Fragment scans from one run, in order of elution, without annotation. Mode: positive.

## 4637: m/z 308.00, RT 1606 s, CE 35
{(174.89,0.03),(201.97,0.12),(207.95,0.03),(209.05,0.03),(243.94,0.40),(245.01,0.05),(265.82,0.26),(279.89,0.70),(290.05,0.07),(307.89,1.00)}

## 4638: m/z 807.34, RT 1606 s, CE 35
{(613.13,0.18),(645.09,0.19),(684.09,0.04),(775.18,1.00)}

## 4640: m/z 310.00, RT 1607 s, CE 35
{(113.92,0.03),(201.86,0.04),(203.81,0.07),(209.05,0.03),(244.02,0.12),(245.96,0.24),(247.03,0.05),(267.80,0.32),(281.87,0.81),(292.06,0.06),(309.93,1.00)}

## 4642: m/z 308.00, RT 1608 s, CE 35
{(201.87,0.09),(207.97,0.03),(208.93,0.05),(243.96,0.44),(245.05,0.07),(265.79,0.30),(279.92,0.78),(290.10,0.08),(290.97,0.03),(307.89,1.00)}

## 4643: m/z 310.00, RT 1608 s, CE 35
{(113.92,0.02),(201.93,0.04),(203.80,0.08),(207.96,0.03),(209.00,0.03),(243.88,0.11),(245.85,0.32),(247.05,0.04),(267.85,0.30),(281.91,0.71),(291.99,0.06),(309.87,1.00)}

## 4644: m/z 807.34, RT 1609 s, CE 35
{(613.14,0.18),(645.13,0.19),(684.09,0.05),(775.12,1.00)}

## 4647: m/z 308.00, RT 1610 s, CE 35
{(201.88,0.09),(207.87,0.04),(208.89,0.04),(243.94,0.42),(244.92,0.08),(265.89,0.37),(279.91,0.84),(280.89,0.03),(289.95,0.09),(290.80,0.04),(307.93,1.00)}

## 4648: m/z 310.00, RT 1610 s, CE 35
{(201.92,0.04),(203.84,0.07),(209.01,0.03),(243.90,0.13),(245.26,0.05),(245.92,0.24),(247.00,0.03),(267.82,0.32),(281.86,0.74),(292.03,0.08),(309.90,1.00)}

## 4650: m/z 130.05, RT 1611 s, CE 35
{(83.82,0.21),(101.99,0.01),(111.94,0.01),(129.81,1.00)}

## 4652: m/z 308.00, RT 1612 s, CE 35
{(174.95,0.02),(201.91,0.08),(207.96,0.03),(243.94,0.35),(244.97,0.05),(265.75,0.29),(279.82,0.71),(280.95,0.03),(289.88,0.09),(307.91,1.00)}

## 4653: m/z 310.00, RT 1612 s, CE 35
{(201.82,0.04),(203.96,0.06),(243.96,0.14),(245.95,0.28),(246.96,0.03),(264.99,0.03),(267.81,0.39),(281.88,0.80),(292.07,0.09),(309.85,1.00)}

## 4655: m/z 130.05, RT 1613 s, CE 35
{(83.80,0.21),(101.88,0.01),(111.95,0.01),(129.82,1.00)}

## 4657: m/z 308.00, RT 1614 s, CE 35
{(174.86,0.02),(201.88,0.11),(208.01,0.03),(208.96,0.03),(243.94,0.39),(245.06,0.05),(265.84,0.29),(279.90,0.70),(289.93,0.07),(291.04,0.03),(307.92,1.00)}

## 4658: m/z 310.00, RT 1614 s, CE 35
{(113.89,0.05),(201.98,0.04),(203.95,0.07),(207.92,0.03),(243.96,0.10),(245.79,0.28),(246.93,0.04),(267.93,0.30),(281.93,0.82),(292.01,0.05),(309.90,1.00)}

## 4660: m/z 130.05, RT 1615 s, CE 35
{(83.79,0.19),(109.88,0.01),(111.90,0.01),(129.80,1.00)}

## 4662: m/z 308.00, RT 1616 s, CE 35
{(201.83,0.14),(207.87,0.03),(209.03,0.03),(243.92,0.42),(245.00,0.06),(265.80,0.39),(279.85,0.81),(290.25,0.06),(291.08,0.03),(307.90,1.00)}

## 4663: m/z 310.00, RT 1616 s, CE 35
{(113.93,0.03),(201.96,0.04),(203.80,0.08),(243.91,0.16),(245.88,0.27),(247.06,0.03),(267.83,0.32),(281.98,0.82),(292.03,0.06),(309.88,1.00)}

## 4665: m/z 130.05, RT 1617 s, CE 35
{(83.77,0.21),(101.89,0.01),(111.90,0.01),(129.82,1.00)}

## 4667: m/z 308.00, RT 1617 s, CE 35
{(201.95,0.11),(208.11,0.04),(209.02,0.03),(243.92,0.40),(244.97,0.07),(265.89,0.35),(279.97,0.77),(281.01,0.03),(289.96,0.06),(307.90,1.00)}

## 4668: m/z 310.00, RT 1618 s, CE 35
{(113.86,0.03),(201.90,0.03),(203.90,0.08),(207.90,0.03),(208.84,0.03),(243.99,0.16),(245.86,0.28),(246.92,0.05),(267.77,0.36),(281.89,0.83),(292.08,0.06),(309.91,1.00)}

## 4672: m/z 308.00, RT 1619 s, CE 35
{(201.90,0.11),(208.03,0.02),(243.89,0.44),(244.94,0.08),(265.80,0.34),(279.82,0.79),(280.97,0.03),(289.96,0.08),(307.89,1.00)}

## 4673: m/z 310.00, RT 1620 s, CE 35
{(113.95,0.03),(201.86,0.03),(203.89,0.07),(243.93,0.16),(245.87,0.26),(246.86,0.04),(267.81,0.31),(281.89,0.74),(292.07,0.04),(309.90,1.00)}

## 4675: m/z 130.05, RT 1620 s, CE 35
{(83.78,0.22),(101.94,0.01),(111.89,0.01),(129.85,1.00)}

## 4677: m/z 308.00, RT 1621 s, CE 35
{(201.85,0.08),(208.99,0.03),(243.90,0.45),(244.97,0.07),(265.81,0.34),(279.85,0.73),(280.90,0.03),(289.99,0.08),(291.11,0.03),(307.89,1.00)}

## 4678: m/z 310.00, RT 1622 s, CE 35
{(113.77,0.02),(201.81,0.03),(203.88,0.05),(244.05,0.14),(245.94,0.26),(247.05,0.04),(267.75,0.37),(281.88,0.78),(292.00,0.06),(309.87,1.00)}

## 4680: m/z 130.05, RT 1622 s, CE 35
{(83.78,0.21),(101.97,0.01),(111.89,0.01),(129.85,1.00)}

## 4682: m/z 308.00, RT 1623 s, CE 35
{(174.74,0.03),(180.00,0.02),(201.85,0.09),(207.98,0.02),(209.01,0.05),(243.88,0.38),(244.94,0.08),(265.82,0.30),(279.89,0.67),(289.95,0.06),(291.02,0.02),(307.89,1.00)}

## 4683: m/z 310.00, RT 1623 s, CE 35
{(201.85,0.04),(203.84,0.05),(208.00,0.04),(208.93,0.04),(243.92,0.14),(245.85,0.30),(246.95,0.03),(267.83,0.32),(281.91,0.88),(291.97,0.06),(309.92,1.00)}

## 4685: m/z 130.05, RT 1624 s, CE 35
{(83.79,0.20),(111.90,0.01),(129.80,1.00)}

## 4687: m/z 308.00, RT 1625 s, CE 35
{(201.88,0.10),(207.92,0.03),(209.05,0.03),(243.91,0.45),(244.94,0.07),(265.78,0.32),(279.95,0.75),(290.04,0.07),(307.87,1.00)}

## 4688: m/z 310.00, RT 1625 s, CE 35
{(113.90,0.03),(201.85,0.03),(203.90,0.06),(243.91,0.13),(245.88,0.28),(246.98,0.04),(267.89,0.31),(281.91,0.71),(291.99,0.06),(309.87,1.00)}

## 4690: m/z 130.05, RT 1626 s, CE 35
{(83.80,0.22),(101.90,0.01),(111.87,0.01),(129.83,1.00)}

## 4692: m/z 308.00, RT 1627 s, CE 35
{(174.82,0.03),(201.90,0.08),(208.01,0.03),(209.00,0.04),(243.92,0.40),(245.02,0.06),(265.84,0.30),(279.88,0.71),(290.03,0.08),(307.88,1.00)}

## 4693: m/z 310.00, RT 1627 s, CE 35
{(113.89,0.03),(201.91,0.03),(203.93,0.07),(208.96,0.03),(243.97,0.15),(245.03,0.04),(245.91,0.24),(246.98,0.03),(267.85,0.30),(281.93,0.77),(292.03,0.05),(309.92,1.00)}

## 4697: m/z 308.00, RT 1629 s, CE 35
{(174.96,0.02),(201.85,0.09),(208.92,0.03),(243.95,0.38),(244.93,0.07),(265.89,0.32),(279.94,0.72),(280.88,0.03),(289.98,0.06),(291.02,0.03),(307.90,1.00)}

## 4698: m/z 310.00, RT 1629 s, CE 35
{(113.87,0.03),(203.91,0.07),(207.88,0.02),(243.99,0.16),(245.90,0.27),(247.00,0.04),(267.85,0.34),(281.88,0.73),(291.97,0.06),(309.91,1.00)}

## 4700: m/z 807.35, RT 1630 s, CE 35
{(595.13,0.04),(613.16,0.43),(627.27,0.04),(645.08,1.00),(684.20,0.08),(757.22,0.12),(775.02,0.88),(789.06,0.13)}

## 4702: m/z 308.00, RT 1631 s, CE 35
{(201.84,0.11),(207.91,0.03),(208.95,0.04),(243.89,0.36),(244.98,0.07),(265.79,0.32),(279.87,0.74),(280.85,0.03),(290.04,0.07),(290.75,0.03),(307.90,1.00)}

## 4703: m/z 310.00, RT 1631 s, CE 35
{(201.92,0.04),(203.94,0.09),(243.96,0.13),(245.14,0.03),(245.97,0.31),(246.96,0.04),(267.82,0.36),(268.87,0.03),(281.91,0.83),(292.04,0.08),(309.90,1.00)}

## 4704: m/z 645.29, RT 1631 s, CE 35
{(490.17,0.04),(522.06,0.08),(613.12,1.00)}

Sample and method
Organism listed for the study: Solanum lycopersicum
Acquired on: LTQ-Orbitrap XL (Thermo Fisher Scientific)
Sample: isolate: KTP001; tissue: fruit; dev stage: stage 2 fruit; organism: Solanum lycopersicum
Dataset: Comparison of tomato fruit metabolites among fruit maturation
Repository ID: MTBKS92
